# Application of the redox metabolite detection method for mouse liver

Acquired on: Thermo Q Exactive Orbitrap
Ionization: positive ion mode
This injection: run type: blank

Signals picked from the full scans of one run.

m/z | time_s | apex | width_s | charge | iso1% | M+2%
154.086 | 309 | 2.6e4 | 32 | - | - | -
213.148 | 309 | 2.6e4 | 21 | - | - | -
204.123 | 309 | 2.4e4 | 21 | - | - | -
488.300 | 309 | 2.3e4 | 15 | - | - | -
232.076 | 309 | 2.0e4 | 6 | - | - | -
135.081 | 310 | 2.7e4 | 56 | - | - | -
346.310 | 310 | 2.6e4 | 39 | - | - | -
447.396 | 310 | 2.4e4 | 38 | - | - | -
557.450 | 312 | 2.9e4 | 44 | - | - | -
405.300 | 312 | 2.9e4 | 35 | - | - | -
822.752 | 312 | 2.6e4 | 41 | - | - | -
317.149 | 312 | 2.5e4 | 20 | - | - | -
211.096 | 312 | 2.4e4 | 18 | - | - | -
254.994 | 312 | 2.3e4 | 57 | - | - | -
218.936 | 312 | 2.1e4 | 11 | - | - | -
382.876 | 312 | 2.0e4 | 14 | - | - | -
186.113 | 313 | 3.1e4 | 24 | - | - | -
304.899 | 313 | 3.1e4 | 267 | - | - | -
294.264 | 313 | 2.8e4 | 42 | - | - | -
552.216 | 313 | 2.8e4 | 15 | - | - | -
165.113 | 313 | 2.7e4 | 75 | - | - | -
238.180 | 313 | 2.5e4 | 54 | - | - | -
332.279 | 313 | 2.4e4 | 42 | - | - | -
249.170 | 313 | 2.3e4 | 11 | - | - | -
557.246 | 313 | 2.3e4 | 26 | - | - | -
181.159 | 313 | 2.1e4 | 11 | - | - | -
878.812 | 315 | 3.0e4 | 36 | - | - | -
264.253 | 315 | 2.5e4 | 32 | - | - | -
416.045 | 315 | 2.5e4 | 23 | - | - | -
227.164 | 315 | 2.5e4 | 26 | - | - | -
180.102 | 316 | 2.9e4 | 66 | - | - | -
684.612 | 316 | 2.6e4 | 12 | - | - | -
74.097 | 316 | 2.4e4 | 21 | - | - | -
319.078 | 316 | 2.3e4 | 9 | - | - | -
91.054 | 318 | 3.0e4 | 35 | - | - | -
174.112 | 318 | 3.0e4 | 66 | - | - | -
334.338 | 318 | 2.9e4 | 59 | - | - | -
464.144 | 318 | 2.7e4 | 36 | - | - | -
112.076 | 318 | 2.1e4 | 21 | - | - | -
105.954 | 318 | 2.1e4 | 14 | - | - | -
